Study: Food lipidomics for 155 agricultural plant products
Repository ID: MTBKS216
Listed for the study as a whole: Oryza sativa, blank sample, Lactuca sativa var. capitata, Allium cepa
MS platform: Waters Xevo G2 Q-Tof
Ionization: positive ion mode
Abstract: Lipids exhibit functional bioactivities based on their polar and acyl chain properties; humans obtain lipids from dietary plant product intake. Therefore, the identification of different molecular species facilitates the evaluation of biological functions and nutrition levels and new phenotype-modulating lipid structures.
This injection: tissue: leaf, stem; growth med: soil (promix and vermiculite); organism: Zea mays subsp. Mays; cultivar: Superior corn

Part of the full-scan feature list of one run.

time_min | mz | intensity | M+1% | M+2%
6.94 | 1104.8360 | 6.8e2 | - | -
6.94 | 182.1916 | 4.9e2 | - | -
6.94 | 891.7042 | 1.1e3 | - | -
6.94 | 1107.7778 | 1.1e3 | 68 | -
6.94 | 917.6985 | 8.8e2 | - | -
6.94 | 584.5203 | 8.6e2 | - | -
6.94 | 750.6248 | 7.4e2 | - | -
6.94 | 908.5267 | 6.7e2 | - | -
6.94 | 151.0958 | 6.3e2 | - | -
6.94 | 713.5012 | 5.2e2 | - | -
6.94 | 1025.7973 | 4.9e2 | - | -
6.95 | 691.5048 | 1.2e3 | - | -
6.95 | 1029.8301 | 7.7e2 | - | -
6.95 | 787.6580 | 6.4e2 | - | -
6.95 | 293.1939 | 6.2e2 | - | -
6.95 | 749.6120 | 1.5e3 | - | -
6.95 | 171.1467 | 1.3e3 | - | -
6.95 | 648.5799 | 9.3e2 | - | -
6.95 | 871.6796 | 7.5e2 | - | -
6.95 | 717.5169 | 6.0e2 | - | -
6.95 | 235.1807 | 5.4e2 | - | -
6.95 | 984.8418 | 5.0e2 | - | -
6.96 | 902.7445 | 1.2e3 | - | -
6.96 | 338.3377 | 1.2e3 | - | -
6.96 | 924.7297 | 1.1e3 | - | -
6.96 | 1063.7768 | 8.9e2 | - | -
6.96 | 600.5595 | 6.9e2 | - | -
6.96 | 756.5528 | 6.7e2 | - | -
6.96 | 633.5798 | 6.4e2 | - | -
6.96 | 782.6558 | 6.3e2 | - | -
6.96 | 1033.7764 | 6.1e2 | - | -
6.96 | 918.7025 | 5.7e2 | - | -
6.96 | 887.7325 | 1.8e3 | - | -
6.96 | 778.6962 | 1.1e3 | - | -
6.96 | 553.4272 | 7.7e2 | - | -
6.96 | 119.0907 | 6.9e2 | - | -
6.96 | 860.7551 | 6.3e2 | - | -
6.96 | 226.1789 | 5.9e2 | - | -
6.96 | 710.4746 | 5.8e2 | - | -
6.97 | 750.6365 | 1.3e3 | - | -
6.97 | 715.5244 | 1.1e3 | - | -
6.97 | 766.6504 | 9.8e2 | - | -
6.97 | 338.3412 | 9.5e2 | - | -
6.97 | 649.5980 | 8.8e2 | - | -
6.97 | 371.3117 | 8.2e2 | - | -
6.97 | 632.5797 | 8.0e2 | - | -
6.97 | 1107.7999 | 7.3e2 | - | -
6.97 | 449.3290 | 6.0e2 | - | -
6.97 | 721.6345 | 5.8e2 | - | -
6.97 | 399.3447 | 1.5e3 | - | -
6.97 | 241.1981 | 1.2e3 | - | -
6.97 | 850.6379 | 7.1e2 | - | -
6.98 | 190.9578 | 1.9e3 | - | -
6.98 | 139.0485 | 1.0e3 | - | -
6.98 | 872.7086 | 1.0e3 | - | -
6.98 | 1024.7990 | 4.9e2 | - | -
6.98 | 519.3009 | 1.9e3 | - | -
6.98 | 898.7322 | 1.6e3 | 67 | -
6.98 | 251.1895 | 1.3e3 | - | -
6.98 | 782.5526 | 9.1e2 | - | -
6.98 | 1060.8289 | 9.0e2 | - | -
6.98 | 1103.8668 | 5.4e2 | - | -
6.98 | 898.7151 | 1.9e3 | 58 | -
6.98 | 886.7248 | 1.4e3 | - | -
6.98 | 721.6492 | 1.1e3 | - | -
6.98 | 543.4890 | 6.8e2 | - | -
6.98 | 984.8186 | 6.1e2 | - | -
6.99 | 648.5929 | 1.8e3 | - | -
6.99 | 858.6959 | 1.6e3 | - | -
6.99 | 1038.8626 | 1.1e3 | - | -
6.99 | 1074.7662 | 6.4e2 | - | -
6.99 | 119.0919 | 8.1e2 | - | -
7.00 | 517.2944 | 1.7e3 | 42 | -
7.00 | 894.5590 | 6.1e2 | - | -
7.00 | 670.6350 | 1.6e3 | 44 | -
7.00 | 716.5185 | 1.4e3 | - | -
7.00 | 859.6788 | 7.7e2 | - | -
7.00 | 485.4319 | 4.7e2 | - | -
7.00 | 237.1673 | 4.6e2 | - | -
7.01 | 147.9323 | 2.2e3 | - | -
7.01 | 708.6458 | 1.6e3 | - | -
7.01 | 1024.8270 | 8.2e2 | - | -
7.01 | 778.7128 | 7.3e2 | - | -
7.01 | 195.1232 | 6.4e2 | - | -
7.01 | 709.6470 | 1.3e3 | - | -
7.01 | 983.8172 | 1.2e3 | - | -
7.01 | 1055.8519 | 1.2e3 | - | -
7.01 | 102.0906 | 9.2e2 | - | -
7.01 | 782.5680 | 8.4e2 | 42 | 79
7.01 | 111.0901 | 8.2e2 | - | -
7.01 | 740.7054 | 5.6e2 | - | -
7.01 | 914.7704 | 5.5e2 | - | -
7.02 | 708.6623 | 1.6e3 | - | -
7.02 | 737.6540 | 1.2e3 | - | -
7.02 | 119.0881 | 1.2e3 | - | -
7.02 | 1010.8063 | 9.8e2 | - | -
7.02 | 767.6553 | 9.0e2 | - | -
7.02 | 1038.8816 | 8.2e2 | - | -
7.02 | 139.0447 | 7.6e2 | - | -
7.02 | 267.1434 | 7.5e2 | - | -
7.02 | 193.1437 | 6.4e2 | - | -
7.02 | 428.3807 | 6.3e2 | - | -
7.02 | 179.0679 | 4.9e2 | - | -
7.02 | 722.6652 | 4.8e2 | - | -
7.02 | 596.5952 | 4.7e2 | - | -
7.03 | 857.5176 | 1.0e3 | - | -
7.03 | 737.6423 | 8.2e2 | - | -
7.03 | 730.6582 | 5.3e2 | - | -
7.03 | 759.5789 | 5.2e2 | - | -
7.03 | 718.5356 | 4.7e2 | - | -
7.04 | 680.5952 | 1.8e3 | 55 | -
7.04 | 399.3381 | 1.4e3 | - | -
7.04 | 736.6587 | 9.8e2 | - | -
7.04 | 893.5336 | 6.7e2 | - | -
7.04 | 522.5065 | 6.4e2 | - | -
7.04 | 887.7494 | 5.0e2 | - | -
7.05 | 701.6459 | 8.1e2 | - | -
7.05 | 1014.7627 | 6.6e2 | - | -
7.05 | 543.4849 | 5.8e2 | - | -
7.06 | 700.6621 | 1.8e3 | - | -
7.06 | 840.7084 | 1.4e3 | - | -
7.06 | 834.5958 | 1.0e3 | - | -
7.06 | 929.7608 | 7.4e2 | - | -
7.06 | 717.5284 | 6.3e2 | - | -
7.06 | 586.5319 | 6.2e2 | - | -
7.06 | 199.1760 | 5.3e2 | - | -
7.07 | 855.5215 | 1.7e3 | - | -
7.07 | 129.1061 | 8.0e2 | - | -
7.07 | 858.5264 | 6.9e2 | - | -
7.07 | 1039.8971 | 6.0e2 | - | -
7.08 | 1039.7998 | 1.4e3 | 60 | 56
7.08 | 1010.8268 | 1.3e3 | - | -
7.08 | 660.6364 | 1.2e3 | - | -
7.08 | 778.7064 | 1.1e3 | - | -
7.08 | 420.3201 | 9.4e2 | - | -
7.08 | 751.6167 | 8.8e2 | - | -
7.08 | 696.6413 | 7.8e2 | - | -
7.08 | 901.5302 | 6.8e2 | - | -
7.09 | 1084.7983 | 7.2e2 | 94 | -
7.09 | 796.7280 | 5.1e2 | - | -
7.10 | 908.2443 | 2.1e3 | - | -
7.10 | 1079.8428 | 2.1e3 | 67 | -
7.10 | 909.2649 | 1.2e3 | - | -
7.10 | 1055.7360 | 1.2e3 | - | -
7.10 | 758.5619 | 9.9e2 | - | -
7.12 | 906.2567 | 1.8e3 | - | -
7.12 | 928.7591 | 1.5e3 | - | -
7.12 | 923.6747 | 1.2e3 | - | -
7.12 | 748.6180 | 1.0e3 | - | -
7.12 | 553.4442 | 8.0e2 | - | -
7.12 | 724.6484 | 8.0e2 | - | -
7.12 | 179.0696 | 6.3e2 | - | -
7.12 | 783.6559 | 5.8e2 | - | -
7.12 | 829.7188 | 5.7e2 | - | -
7.12 | 156.1145 | 5.3e2 | - | -
7.13 | 922.6865 | 1.2e3 | - | -
7.13 | 910.7303 | 6.9e2 | - | -
7.13 | 756.5502 | 6.4e2 | - | -
7.13 | 972.5446 | 5.5e2 | - | -
7.15 | 575.5579 | 9.1e2 | - | -
7.15 | 886.7492 | 7.9e2 | - | -
7.15 | 800.6847 | 4.7e2 | - | -
7.16 | 241.2011 | 1.3e3 | - | -
7.16 | 871.6970 | 6.8e2 | - | -
7.16 | 1104.8686 | 5.4e2 | - | -
7.16 | 894.5598 | 5.2e2 | - | -
7.17 | 886.7230 | 1.1e3 | - | -
7.17 | 838.7358 | 4.8e2 | - | -
7.18 | 644.5959 | 1.0e3 | - | -
7.18 | 535.4251 | 9.2e2 | - | -
7.18 | 119.0896 | 7.9e2 | - | -
7.18 | 898.7150 | 7.9e2 | - | -
7.18 | 151.0942 | 6.7e2 | - | -
7.18 | 600.5557 | 6.4e2 | - | -
7.19 | 885.7119 | 2.0e3 | - | -
7.19 | 762.6823 | 1.3e3 | - | -
7.19 | 747.5917 | 1.1e3 | - | -
7.19 | 586.5440 | 9.5e2 | - | -
7.19 | 982.8221 | 9.0e2 | - | -
7.19 | 1066.8104 | 8.0e2 | - | -
7.19 | 768.6487 | 6.7e2 | - | -
7.19 | 764.6779 | 6.4e2 | - | -
7.19 | 692.5286 | 6.0e2 | - | -
7.19 | 199.1697 | 5.7e2 | - | -
7.19 | 610.6197 | 5.3e2 | - | -
7.19 | 241.7048 | 4.6e2 | - | -
7.19 | 519.2938 | 1.4e3 | - | -
7.19 | 188.9503 | 7.9e2 | - | -
7.19 | 551.4183 | 7.7e2 | - | -
7.19 | 912.7831 | 5.5e2 | - | -
7.19 | 1052.8745 | 5.0e2 | - | -
7.19 | 171.1473 | 1.5e3 | - | -
7.19 | 1065.7888 | 1.4e3 | - | -
7.19 | 887.7388 | 8.3e2 | - | -
7.19 | 614.5677 | 6.5e2 | - | -
7.20 | 749.6227 | 1.4e3 | - | -
7.20 | 371.3131 | 1.2e3 | - | -
7.20 | 139.0469 | 9.5e2 | - | -
7.20 | 449.3450 | 9.0e2 | 33 | -
7.20 | 279.1654 | 8.5e2 | - | -
7.20 | 609.6182 | 7.0e2 | - | -
7.20 | 444.4147 | 5.3e2 | - | -
7.20 | 766.6513 | 2.2e3 | 62 | -
7.20 | 517.3034 | 9.6e2 | - | -
7.20 | 894.5416 | 6.7e2 | - | -
7.20 | 738.6719 | 6.6e2 | - | -
7.20 | 913.7580 | 6.6e2 | - | -
7.20 | 828.6269 | 5.6e2 | - | -
7.20 | 836.7493 | 5.4e2 | - | -
7.20 | 828.6778 | 5.0e2 | - | -
7.21 | 1105.8596 | 6.3e2 | - | -
7.21 | 898.6966 | 5.7e2 | - | -
7.21 | 695.4444 | 5.0e2 | - | -
7.21 | 975.8093 | 4.8e2 | - | -
7.21 | 251.1869 | 1.3e3 | - | -
7.21 | 338.3417 | 1.2e3 | - | -
7.21 | 758.5622 | 1.0e3 | - | -
7.21 | 371.3066 | 9.5e2 | - | -
7.21 | 139.0529 | 9.3e2 | - | -
7.21 | 873.5747 | 6.1e2 | - | -
7.21 | 226.1827 | 5.2e2 | - | -
7.22 | 399.3454 | 1.3e3 | - | -
7.22 | 151.0977 | 5.9e2 | - | -
7.22 | 914.7617 | 6.7e2 | 85 | -
7.22 | 421.3187 | 6.6e2 | - | -
7.22 | 749.5959 | 5.9e2 | - | -
7.22 | 689.4908 | 5.3e2 | - | -
7.22 | 1051.8779 | 4.7e2 | - | -
7.23 | 1011.8541 | 2.0e3 | - | -
7.23 | 715.5144 | 1.4e3 | - | -
7.23 | 983.8112 | 7.5e2 | - | -
7.23 | 872.6969 | 7.2e2 | - | -
7.23 | 409.3759 | 1.5e3 | - | -
7.23 | 912.7722 | 1.0e3 | - | -
7.23 | 1104.8586 | 8.6e2 | - | -
7.23 | 536.4299 | 8.0e2 | - | -
7.23 | 1013.8679 | 6.4e2 | - | -
7.23 | 518.3055 | 4.8e2 | - | -
7.24 | 691.5036 | 1.3e3 | - | -
7.24 | 535.4352 | 1.2e3 | - | -
7.24 | 114.0929 | 1.2e3 | - | -
7.24 | 874.7373 | 1.0e3 | - | -
7.24 | 119.0899 | 7.8e2 | - | -
7.24 | 873.5854 | 6.1e2 | - | -
7.24 | 831.7150 | 4.9e2 | - | -
7.24 | 519.3012 | 9.9e2 | - | -
7.24 | 713.6535 | 6.9e2 | - | -
7.24 | 810.7170 | 6.5e2 | - | -
7.24 | 759.5655 | 6.2e2 | - | -
7.24 | 850.7762 | 5.7e2 | - | -
7.24 | 788.6802 | 1.7e3 | 51 | -
7.24 | 763.6779 | 1.3e3 | - | -
7.24 | 724.7372 | 1.2e3 | - | -
7.24 | 103.1122 | 9.0e2 | - | -
7.24 | 747.6051 | 8.1e2 | - | -
7.24 | 450.3377 | 5.3e2 | - | -
7.25 | 626.5939 | 1.0e3 | - | -
7.26 | 982.8209 | 1.1e3 | - | -
7.26 | 371.3144 | 9.1e2 | - | -
7.26 | 901.7455 | 6.3e2 | - | -
7.26 | 689.4803 | 6.2e2 | - | -
7.26 | 536.5394 | 5.0e2 | - | -
7.26 | 710.4665 | 4.8e2 | - | -
7.27 | 193.1431 | 9.4e2 | - | -
7.28 | 420.3185 | 1.7e3 | - | -
7.28 | 872.6378 | 5.4e2 | - | -
7.28 | 241.7023 | 4.7e2 | - | -
7.29 | 716.5166 | 1.7e3 | - | -
7.29 | 855.5161 | 1.6e3 | - | -
7.29 | 279.1601 | 1.4e3 | - | -
7.29 | 893.5370 | 1.1e3 | 44 | -
7.29 | 179.0724 | 6.9e2 | - | -
7.29 | 782.6579 | 6.0e2 | - | -
7.29 | 758.5840 | 5.5e2 | - | -
7.29 | 982.7840 | 5.3e2 | - | -
7.31 | 228.1948 | 2.1e3 | - | -
7.31 | 535.4265 | 1.7e3 | - | -
7.31 | 167.0344 | 9.6e2 | - | -
7.31 | 890.7701 | 6.9e2 | - | -
7.31 | 1025.8458 | 6.2e2 | - | -
7.32 | 197.0795 | 2.1e3 | - | -
7.32 | 901.5197 | 1.8e3 | - | -
7.32 | 1031.7461 | 1.1e3 | - | -
7.32 | 1054.8485 | 1.1e3 | - | -
7.32 | 826.6958 | 1.0e3 | - | -
7.32 | 695.4581 | 7.2e2 | - | -
7.32 | 806.7270 | 6.7e2 | - | -
7.32 | 400.3480 | 4.9e2 | - | -
7.34 | 658.6107 | 1.8e3 | - | -
7.34 | 700.6043 | 1.1e3 | - | -
7.34 | 536.4216 | 6.7e2 | - | -
7.34 | 717.5190 | 6.1e2 | - | -
7.37 | 712.4917 | 1.3e3 | - | -
7.37 | 691.5149 | 1.2e3 | - | -
7.37 | 828.7031 | 1.0e3 | - | -
7.37 | 659.6003 | 7.2e2 | - | -
7.39 | 738.6581 | 1.7e3 | - | -
7.39 | 982.8069 | 1.4e3 | - | -
7.39 | 911.6536 | 1.3e3 | - | -
7.39 | 654.6404 | 1.2e3 | - | -
7.39 | 789.5902 | 1.1e3 | - | -
7.39 | 1041.7723 | 9.7e2 | - | -
7.39 | 905.7380 | 9.2e2 | - | -
7.39 | 1042.7972 | 8.3e2 | - | -
7.39 | 984.8105 | 7.5e2 | - | -
7.39 | 930.7569 | 6.4e2 | - | -
7.39 | 822.7443 | 6.2e2 | - | -
7.39 | 477.3684 | 6.1e2 | - | -
7.42 | 749.6182 | 2.2e3 | - | -
7.42 | 251.1852 | 1.5e3 | - | -
7.42 | 1007.8536 | 1.3e3 | 85 | -
7.42 | 1080.8490 | 9.9e2 | - | -
7.42 | 919.7545 | 7.9e2 | - | -
7.42 | 235.1799 | 6.2e2 | - | -
7.42 | 895.5354 | 5.8e2 | - | -
7.42 | 697.4759 | 5.2e2 | - | -
7.43 | 738.6424 | 1.3e3 | - | -
7.43 | 594.4751 | 6.0e2 | - | -
7.45 | 981.8041 | 2.2e3 | - | -
7.45 | 1062.8475 | 1.8e3 | - | -
7.45 | 726.6577 | 1.6e3 | 43 | -
7.45 | 884.7223 | 7.7e2 | - | -
7.45 | 689.4953 | 7.5e2 | - | -
7.45 | 808.7442 | 7.4e2 | - | -
7.45 | 384.3405 | 7.4e2 | - | -
7.45 | 195.1251 | 4.9e2 | - | -
7.45 | 413.2650 | 4.8e2 | - | -
7.47 | 1067.8161 | 6.6e2 | - | -
7.47 | 399.3557 | 5.6e2 | - | -
7.47 | 782.5535 | 4.7e2 | - | -
7.48 | 676.6203 | 8.8e2 | - | -
7.49 | 1063.8628 | 1.6e3 | - | -
7.49 | 736.6731 | 1.1e3 | - | -
7.49 | 171.1482 | 9.5e2 | - | -
7.49 | 928.7677 | 9.3e2 | - | -
7.49 | 103.1123 | 9.2e2 | - | -
7.49 | 338.3339 | 8.9e2 | - | -
7.49 | 420.3066 | 8.3e2 | - | -
7.49 | 778.7005 | 5.1e2 | - | -
7.49 | 139.0549 | 4.9e2 | - | -
7.49 | 543.4938 | 4.9e2 | - | -
7.49 | 879.7156 | 4.9e2 | - | -
7.50 | 981.8116 | 1.4e3 | - | -
7.50 | 862.6291 | 1.4e3 | 47 | -
7.50 | 517.2962 | 1.3e3 | - | -
7.50 | 399.3394 | 8.8e2 | - | -
7.50 | 893.5301 | 7.4e2 | - | -
7.50 | 708.6263 | 7.2e2 | - | -
7.50 | 1106.9048 | 5.4e2 | - | -
7.50 | 167.0834 | 5.0e2 | - | -
7.51 | 843.7245 | 1.4e3 | - | -
7.51 | 553.4340 | 9.2e2 | - | -
7.51 | 872.5527 | 8.5e2 | - | -
7.51 | 653.4055 | 6.8e2 | - | -
7.52 | 856.7165 | 9.7e2 | - | -
7.52 | 873.6236 | 7.3e2 | - | -
7.53 | 624.6332 | 2.1e3 | - | -
7.53 | 846.6590 | 1.3e3 | - | -
7.53 | 533.5237 | 6.2e2 | - | -
7.53 | 1025.7948 | 4.7e2 | - | -
7.54 | 279.1607 | 1.5e3 | - | -
7.54 | 625.6233 | 8.4e2 | - | -
7.54 | 741.6474 | 4.7e2 | - | -
7.55 | 981.2674 | 2.2e3 | 93 | 47
7.55 | 444.4032 | 9.4e2 | - | -
7.55 | 754.6747 | 8.8e2 | - | -
7.55 | 981.7868 | 7.3e2 | - | -
7.55 | 525.5629 | 7.2e2 | - | -
7.55 | 114.0892 | 7.1e2 | - | -
7.55 | 229.1996 | 7.0e2 | - | -
7.55 | 926.7658 | 5.1e2 | - | -
7.56 | 338.3406 | 8.9e2 | - | -
7.56 | 519.2921 | 8.9e2 | - | -
7.56 | 868.7527 | 7.7e2 | - | -
7.56 | 747.6042 | 5.4e2 | - | -
7.56 | 871.5523 | 1.7e3 | - | -
7.56 | 119.0934 | 1.0e3 | - | -
7.56 | 843.7015 | 9.7e2 | - | -
7.56 | 712.6703 | 8.1e2 | - | -
7.56 | 1106.8666 | 6.5e2 | - | -
7.57 | 251.1827 | 1.6e3 | - | -
7.57 | 1132.9063 | 9.8e2 | - | -
7.57 | 758.5670 | 8.9e2 | - | -
7.57 | 279.1539 | 8.2e2 | - | -
7.57 | 1107.8604 | 7.2e2 | - | -
7.58 | 724.6772 | 2.2e3 | 35 | -
7.58 | 149.0215 | 1.7e3 | - | -
7.58 | 564.5720 | 1.5e3 | 29 | -
7.58 | 628.5902 | 1.3e3 | - | -
7.58 | 134.1187 | 4.9e2 | - | -
7.58 | 1133.9025 | 1.5e3 | 51 | -
7.58 | 482.5292 | 7.9e2 | - | -
7.58 | 768.6773 | 5.7e2 | - | -
7.58 | 689.4935 | 5.6e2 | - | -
7.60 | 866.7144 | 1.9e3 | 72 | -
7.60 | 782.6906 | 1.1e3 | - | -
7.60 | 371.3146 | 1.0e3 | - | -
7.60 | 114.0935 | 9.7e2 | - | -
7.60 | 1039.8812 | 9.4e2 | 66 | -
7.60 | 782.6525 | 6.4e2 | - | -
